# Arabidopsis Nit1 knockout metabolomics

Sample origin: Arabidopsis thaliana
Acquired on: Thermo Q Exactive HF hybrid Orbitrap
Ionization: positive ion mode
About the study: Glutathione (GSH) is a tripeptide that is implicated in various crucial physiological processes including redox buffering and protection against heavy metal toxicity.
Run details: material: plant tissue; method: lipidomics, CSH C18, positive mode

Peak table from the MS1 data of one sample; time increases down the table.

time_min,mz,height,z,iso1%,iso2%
5.18,782.5700,7.2e5,-,-,-
5.18,184.0735,7.1e5,-,-,-
5.18,868.6441,6.2e5,-,-,-
5.18,933.5754,5.2e5,1,49,-
5.18,342.3089,4.7e5,-,-,-
5.20,766.6219,5.6e5,-,-,-
5.20,214.1057,4.8e5,-,-,-
5.20,556.5307,3.2e6,1,37,-
5.20,815.5634,2.7e6,-,-,-
5.20,827.5642,2.0e6,1,62,-
5.20,764.5230,1.7e6,1,46,-
5.20,366.2643,1.5e6,-,-,-
5.20,580.4939,1.5e6,1,38,-
5.20,341.3054,1.3e6,-,-,-
5.20,432.3896,8.3e5,-,-,-
5.20,643.5313,8.2e5,1,36,-
5.20,894.6213,7.6e5,1,51,-
5.20,801.5499,7.4e5,1,54,-
5.20,185.6313,6.7e5,-,-,-
5.20,478.3900,5.4e5,-,-,-
5.20,892.6510,5.4e5,1,57,-
5.20,165.0913,5.0e5,-,-,-
5.20,185.6364,4.7e5,-,-,-
5.21,304.2125,5.5e5,-,-,-
5.22,991.6361,5.6e5,-,-,-
5.22,778.5959,5.2e5,-,-,-
5.22,1006.6632,4.9e5,-,-,-
5.22,885.5542,5.0e6,1,64,26
5.22,749.5339,2.6e6,1,44,14
5.22,226.8766,2.2e6,2,38,-
5.22,227.1272,1.6e6,-,-,-
5.22,226.8838,1.3e6,2,40,-
5.22,994.6283,1.3e6,-,-,-
5.22,227.1344,9.8e5,-,-,-
5.22,986.6798,8.6e5,1,66,29
5.22,996.6302,6.1e5,-,-,-
5.22,209.0810,5.6e5,-,-,-
5.23,836.6376,1.0e6,-,-,-
5.23,629.2261,4.6e5,1,26,-
5.25,906.5165,3.4e6,-,-,-
5.25,995.6333,1.1e6,-,-,-
5.25,480.5509,7.4e5,1,47,-
5.25,1008.6457,6.2e5,1,67,31
5.26,214.0743,4.9e5,-,-,-
5.27,214.0803,1.3e6,-,-,-
5.28,771.5165,1.3e6,-,-,-
5.28,214.1020,1.1e6,-,-,-
5.28,921.5034,4.8e5,-,-,-
5.30,953.6182,3.3e6,1,64,24
5.30,948.6625,2.7e6,1,58,24
5.30,800.6559,1.2e6,1,55,22
5.30,826.5960,1.1e6,1,47,-
5.30,484.4520,8.8e5,1,44,-
5.30,792.5631,7.2e5,-,-,-
5.30,279.1527,5.9e5,-,-,-
5.30,193.1430,4.9e5,-,-,-
5.30,580.4943,3.4e6,1,44,11
5.30,704.5234,3.1e6,1,34,-
5.30,758.5703,2.7e6,-,-,-
5.30,812.6177,2.6e6,1,49,-
5.30,814.5596,1.6e6,-,-,-
5.30,690.5084,1.1e6,1,53,11
5.30,765.6183,1.1e6,-,-,-
5.30,794.5678,8.8e5,1,39,-
5.30,714.5071,7.6e5,1,44,-
5.30,575.5045,6.3e5,1,50,-
5.30,747.6114,6.2e5,1,67,18
5.30,608.5169,6.0e5,-,-,-
5.30,816.6503,5.6e5,-,-,-
5.30,801.6118,5.3e5,-,-,-
5.30,953.5319,5.3e5,1,83,-
5.30,695.4643,4.5e5,-,-,-
5.31,887.5658,1.4e6,1,57,-
5.31,585.4507,7.9e5,1,39,-
5.32,185.6313,1.4e6,-,-,-
5.32,185.6367,8.6e5,-,-,-
5.32,601.5195,8.0e5,1,44,-
5.32,905.5801,3.4e6,1,54,-
5.32,680.5990,2.8e6,1,54,13
5.32,756.5544,2.3e6,1,47,-
5.32,236.1679,2.0e6,-,-,-
5.32,751.5339,1.9e6,1,47,-
5.32,324.2173,1.9e6,-,-,-
5.32,611.4653,1.7e6,1,48,-
5.32,888.6319,1.7e6,1,38,-
5.32,664.6042,1.5e6,-,-,-
5.32,746.5759,1.5e6,1,40,-
5.32,759.5743,1.2e6,-,-,-
5.32,769.4888,7.2e5,1,57,-
5.32,930.6887,6.7e5,1,34,-
5.32,866.5893,6.7e5,1,54,-
5.32,185.8821,6.3e5,-,-,-
5.32,209.0811,6.2e5,-,-,-
5.32,904.5672,5.3e5,-,-,-
5.32,187.0578,5.2e5,-,-,-
5.33,820.5839,6.0e5,1,57,-
5.33,605.5151,5.9e5,-,-,-
5.33,933.5746,5.3e5,1,66,-
5.33,436.3426,5.2e5,-,-,-
5.33,605.5498,4.7e5,1,50,-
5.33,685.5544,4.4e5,-,-,-
5.34,786.6012,3.3e6,1,42,8
5.34,786.5059,6.6e5,1,41,-
5.34,258.0979,5.9e5,-,-,-
5.36,406.7940,7.3e5,2,55,-
5.36,812.5808,5.6e5,1,56,-
5.36,445.3682,6.8e5,1,23,-
5.36,413.2669,5.9e5,-,-,-
5.37,551.5043,7.7e5,1,38,-
5.38,301.1412,2.3e6,1,22,-
5.38,484.4521,8.1e5,1,38,-
5.39,815.5653,1.7e6,1,54,18
5.40,611.5558,5.1e6,1,49,14
5.40,669.5590,1.0e6,1,57,15
5.40,567.4205,8.7e5,1,43,-
5.40,660.5588,4.0e6,1,50,12
5.40,629.5665,3.3e6,1,48,11
5.40,810.6086,2.2e6,1,53,-
5.40,653.4549,1.8e6,1,39,13
5.40,300.1449,1.2e6,-,-,-
5.40,478.3899,6.5e5,1,35,-
5.40,665.6070,6.5e5,1,23,-
5.40,806.5321,6.0e5,-,-,-
5.40,903.5645,6.0e5,-,-,-
5.40,188.0550,5.4e5,-,-,-
5.40,692.6363,4.5e5,1,51,-
5.41,788.6255,3.4e6,1,51,16
5.41,773.5323,2.7e6,1,49,14
5.41,659.5364,2.0e6,-,-,-
5.41,597.4883,1.5e6,1,39,-
5.41,158.1284,1.4e6,-,-,-
5.41,745.5924,1.0e6,-,-,-
5.41,335.2580,1.0e6,1,24,-
5.41,158.1326,9.3e5,-,-,-
5.41,538.5200,8.1e5,1,38,-
5.41,158.3792,5.9e5,-,-,-
5.41,626.5730,5.5e5,-,-,-
5.41,795.5129,4.8e5,-,-,-
5.43,141.0005,3.7e6,-,-,-
5.43,233.1124,5.8e5,-,-,-
5.45,190.1430,4.4e6,2,14,-
5.45,489.3944,1.7e6,1,37,-
5.45,184.0736,9.4e5,-,-,-
5.45,593.5147,4.5e6,1,44,21
5.45,782.5677,4.5e6,1,46,-
5.45,311.2583,4.3e6,1,26,-
5.45,190.1486,3.0e6,2,13,-
5.45,577.5198,2.7e6,1,39,-
5.45,190.3937,2.1e6,-,-,-
5.45,800.6252,1.9e6,1,52,12
5.45,193.1449,1.3e6,-,-,-
5.45,190.3993,1.3e6,-,-,-
5.45,193.1506,8.8e5,-,-,-
5.45,814.6424,8.3e5,1,65,-
5.45,610.5409,7.5e5,-,-,-
5.45,193.3958,7.1e5,-,-,-
5.45,263.2373,6.0e5,-,-,-
5.45,794.5261,5.4e5,-,-,-
5.46,755.5677,9.7e5,-,-,-
5.46,191.0705,4.4e5,-,-,-
5.47,508.5459,4.8e5,-,-,-
5.47,756.5536,1.4e6,1,51,-
5.47,793.5228,1.3e6,-,-,-
5.48,512.4833,1.9e6,1,37,-
5.48,477.4462,5.0e5,1,43,-
5.49,144.1749,4.7e5,-,-,-
5.49,1194.8197,2.4e6,1,83,37
5.49,854.5915,8.4e5,1,53,-
5.50,814.6020,4.4e5,1,52,-
5.53,556.5308,2.1e6,1,38,-
5.53,594.5101,2.1e6,1,41,11
5.53,206.0896,8.8e5,-,-,-
5.53,350.2547,7.9e5,-,-,-
5.53,619.5302,6.0e5,-,-,-
5.53,692.5232,5.5e5,-,-,-
5.53,906.5162,5.5e5,-,-,-
5.53,800.6565,4.5e5,1,61,-
5.54,929.5051,1.9e6,1,85,39
5.54,552.4332,1.7e6,1,55,14
5.54,131.1625,1.6e6,-,-,-
5.54,840.6577,8.5e5,1,41,-
5.54,478.3901,7.6e5,1,35,-
5.54,599.4652,5.8e5,1,42,-
5.54,191.0706,4.9e5,-,-,-
5.55,768.5794,1.4e6,1,74,26
5.55,658.5417,7.3e5,1,53,10
5.55,209.0810,5.9e5,-,-,-
5.55,302.1448,4.4e5,-,-,-
5.55,810.6257,4.8e6,1,59,-
5.55,824.6414,1.0e6,1,53,39
5.55,413.2667,5.6e5,-,-,-
5.55,791.5574,4.6e5,-,-,-
5.56,905.5801,4.8e6,1,72,20
5.56,723.5209,2.4e6,1,40,16
5.56,620.5278,5.3e5,1,49,-
5.56,606.5094,5.1e5,1,42,-
5.56,866.5418,4.5e5,-,-,-
5.56,123.6391,4.4e5,-,-,-
5.58,214.1021,1.3e6,-,-,-
5.58,797.5915,1.6e6,2,100,-
5.58,876.5713,7.2e5,-,-,-
5.59,809.0848,1.5e6,-,-,-
5.59,1190.8902,4.4e5,-,-,-
5.60,196.6469,5.1e6,2,12,-
5.60,196.6527,3.4e6,2,14,-
5.60,196.8975,2.4e6,-,-,-
5.60,196.9034,1.6e6,-,-,-
5.60,337.2742,6.0e5,-,-,-
5.60,341.3056,6.0e5,-,-,-
5.60,780.5542,5.6e5,-,-,-
5.60,184.0736,5.5e5,-,-,-
5.60,787.0045,5.2e5,-,-,-
5.60,824.5568,5.1e5,1,70,-
5.60,842.5907,4.8e5,1,30,-
5.61,141.0006,4.0e6,-,-,-
5.62,163.1330,1.9e6,-,-,-
5.62,680.5990,6.0e5,1,53,-
5.63,902.6488,2.2e6,1,51,16
5.63,740.5179,1.2e6,1,39,-
5.63,834.2215,4.7e5,-,-,-
5.64,834.5998,1.6e6,1,51,11
5.64,1000.2888,7.8e5,1,51,33
5.64,838.5580,7.4e5,-,-,-
5.64,998.2902,6.8e5,1,101,-
5.64,765.5493,5.1e5,-,-,-
5.64,835.2212,4.3e5,1,73,29
5.65,819.5394,5.7e5,1,51,27
5.65,868.6445,5.4e5,1,63,-
5.66,414.3735,1.6e6,1,33,-
5.66,619.5302,1.2e6,1,42,-
5.66,582.5100,8.0e5,1,31,-
5.67,800.6563,3.9e6,1,61,-
5.67,611.5560,2.3e6,1,50,14
5.67,805.6117,1.0e6,1,66,27
5.68,629.5666,1.7e6,1,47,18
5.68,669.5593,1.2e6,1,50,13
5.68,664.6037,1.0e6,1,55,14
5.68,301.1413,3.5e6,1,19,-
5.68,413.2668,9.1e5,1,26,-
5.69,929.6170,5.7e5,1,68,13
5.71,913.5102,1.7e6,1,79,44
5.71,281.1653,7.1e5,-,-,-
5.71,325.2209,4.3e5,-,-,-
5.72,829.5814,3.7e6,1,51,15
5.72,824.6260,1.8e6,1,53,-
5.72,905.5801,1.5e6,1,57,20
5.72,890.5202,1.0e6,-,-,-
5.72,978.6334,6.1e5,1,78,45
5.73,812.6933,1.6e6,1,65,18
5.73,151.0755,1.5e6,1,11,-
5.73,814.6296,1.4e6,1,51,-
5.73,887.5674,1.4e6,1,48,11
5.73,766.6534,1.1e6,-,-,-
5.73,869.5587,6.3e5,1,67,-
5.73,774.2548,6.1e5,1,74,47
5.73,627.5513,4.8e5,1,55,-
5.74,788.5184,8.7e5,-,-,-
5.75,811.6728,9.0e5,-,-,-
5.75,587.3386,8.5e5,1,51,10
5.75,308.2077,4.8e5,-,-,-
5.75,769.4878,4.5e5,1,48,-
5.75,805.5861,4.4e5,-,-,-
5.76,828.6564,1.8e6,1,54,20
5.76,850.6391,1.8e6,1,48,17
5.76,767.6305,1.5e6,1,65,20
5.76,901.5491,7.5e5,1,68,-
5.76,186.1352,5.2e5,-,-,-
5.76,924.6572,4.4e5,1,69,-
5.77,758.5701,8.6e5,1,54,-
5.77,537.5361,4.8e6,1,35,6
5.77,532.4402,3.3e6,1,37,3
5.77,919.5586,1.1e6,1,52,22
5.77,515.4134,1.1e6,1,34,-
5.77,791.5657,1.1e6,1,62,25
5.77,624.6407,6.7e5,1,34,-
5.77,760.5849,4.7e5,1,50,-
5.78,868.6075,2.0e6,1,48,17
5.78,540.5357,1.4e6,1,33,5
5.78,800.6168,1.1e6,1,48,-
5.80,993.6499,2.4e6,1,62,19
5.80,770.5706,2.0e6,1,44,15
5.80,843.5949,1.8e6,-,-,-
5.80,988.6940,7.3e5,1,65,12
5.81,214.0803,1.3e6,-,-,-
5.81,503.4101,8.0e5,1,31,-
5.81,171.1493,4.6e5,-,-,-
5.82,451.3577,2.1e6,1,43,10
5.83,842.5915,4.0e6,-,-,-
5.83,864.5734,1.2e6,1,50,15
5.83,551.4254,1.1e6,1,52,-
5.83,191.0706,5.8e5,-,-,-
5.83,629.4552,2.1e6,-,-,-
5.83,366.2643,1.2e6,-,-,-
5.83,156.1133,1.1e6,-,-,-
5.83,740.5486,7.2e5,-,-,-
5.83,478.3898,6.9e5,1,32,-
5.83,209.0810,6.6e5,-,-,-
5.83,844.5982,6.1e5,-,-,-
5.84,573.4882,2.0e6,-,-,-
5.84,129.1024,4.7e5,-,-,-
5.85,141.0006,4.1e6,-,-,-
5.85,630.4587,8.3e5,-,-,-
5.85,214.1056,4.5e5,-,-,-
5.85,741.5508,4.3e5,-,-,-
5.86,749.6240,4.5e6,1,51,15
5.86,617.5145,2.5e6,1,41,11
5.86,723.5200,2.3e6,1,53,-
5.86,789.6164,2.3e6,1,55,19
5.86,313.2738,1.9e6,1,25,-
5.86,335.2581,1.8e6,1,22,-
5.86,152.1284,1.3e6,-,-,-
5.86,662.5742,1.2e6,1,55,-
5.86,655.4709,1.1e6,1,46,-
5.86,574.4921,8.9e5,-,-,-
5.86,152.1324,7.8e5,-,-,-
5.86,158.6322,6.4e5,-,-,-
5.86,659.5383,6.1e5,-,-,-
5.86,152.3793,5.2e5,-,-,-
5.86,671.4392,5.1e5,-,-,-
5.86,661.5514,5.0e5,-,-,-
5.86,745.5019,4.9e5,-,-,-
5.87,337.2740,1.1e6,1,29,-
5.87,599.5038,9.7e5,1,51,-
5.87,767.6336,6.0e5,1,50,-
5.87,779.5947,3.1e6,1,27,-
5.87,163.1330,2.2e6,-,-,-
5.87,535.5282,1.9e6,-,-,-
5.87,731.4921,1.1e6,1,52,-
5.87,1165.0086,9.9e5,1,70,-
5.87,722.5318,9.5e5,-,-,-
5.87,473.3996,9.0e5,1,20,-
5.87,247.1669,5.9e5,-,-,-
5.87,754.5605,5.7e5,1,24,-
5.88,574.5175,2.7e6,-,-,-
5.88,508.5821,1.7e6,1,40,-
5.88,1127.0483,5.6e5,-,-,-
5.88,1191.0242,5.3e5,1,105,-
5.88,187.6416,4.6e5,-,-,-
5.89,748.5943,8.1e5,-,-,-
5.89,534.5250,5.1e6,-,-,-
5.89,707.4920,4.3e6,-,-,-
5.89,736.5436,3.1e6,1,48,11
5.89,165.8605,2.8e6,2,12,-
5.89,165.8650,1.8e6,-,-,-
5.89,166.1113,1.2e6,-,-,-
5.89,170.1170,1.2e6,-,-,-
5.89,792.6052,1.0e6,-,-,-
5.89,607.3910,9.4e5,1,53,-
5.89,800.6174,9.1e5,-,-,-
5.89,166.1158,8.5e5,-,-,-
5.89,170.1217,7.4e5,-,-,-
5.89,187.6363,7.2e5,-,-,-
5.89,170.3678,5.8e5,-,-,-
5.89,694.4958,5.4e5,-,-,-
5.89,722.4995,4.7e5,-,-,-
5.90,848.5058,8.4e5,1,53,-
5.91,856.6077,1.3e6,1,55,50
5.92,575.5215,1.2e6,1,26,-
5.92,406.7940,7.6e5,2,38,-
5.92,701.4106,7.4e5,1,46,-
5.92,800.6556,6.0e5,-,-,-
5.92,963.5887,4.5e5,-,-,-
5.95,801.6208,4.7e5,-,-,-
5.96,313.2740,3.4e6,1,23,-
5.96,577.5197,2.6e6,1,34,-
5.96,339.2898,2.5e6,1,30,-
5.96,795.5393,1.0e6,1,47,16
5.96,595.5302,9.9e5,-,-,-
5.96,612.5585,4.5e5,1,44,-
5.96,664.6040,4.4e5,1,55,-
5.96,611.5563,5.4e5,-,-,-
5.97,770.5709,2.0e6,1,52,14
5.97,865.5273,9.7e5,1,76,22
5.97,802.6416,8.4e5,1,51,21
5.97,629.5666,5.7e5,1,50,-
5.97,420.8099,4.6e5,2,58,-
5.98,909.5382,1.0e6,1,77,39
5.98,436.3427,4.6e5,-,-,-
5.99,596.5262,1.5e6,1,40,-
5.99,762.6014,1.2e6,1,54,16
5.99,601.4810,7.0e5,1,44,-
5.99,723.5208,6.2e5,1,54,-
5.99,891.5281,5.2e5,1,86,44
5.99,660.5576,8.9e5,1,42,-
6.00,228.1052,6.3e5,-,-,-
6.00,767.6559,4.5e5,-,-,-
6.01,214.1057,5.4e5,-,-,-
6.02,151.0756,5.2e5,-,-,-
6.02,301.1413,4.9e6,1,16,1
6.02,796.6105,2.0e6,1,60,13
6.02,838.6576,2.0e6,1,63,18
6.02,773.5337,1.9e6,1,39,18
6.02,324.2173,1.7e6,1,20,-
6.02,751.5523,1.7e6,1,59,13
6.02,904.5671,1.4e6,1,39,-
6.02,413.2667,1.3e6,1,26,-
6.02,925.5369,1.3e6,1,66,26
6.02,812.6937,1.0e6,1,64,-
6.02,455.3734,9.9e5,1,24,-
6.02,603.4627,8.7e5,1,61,-
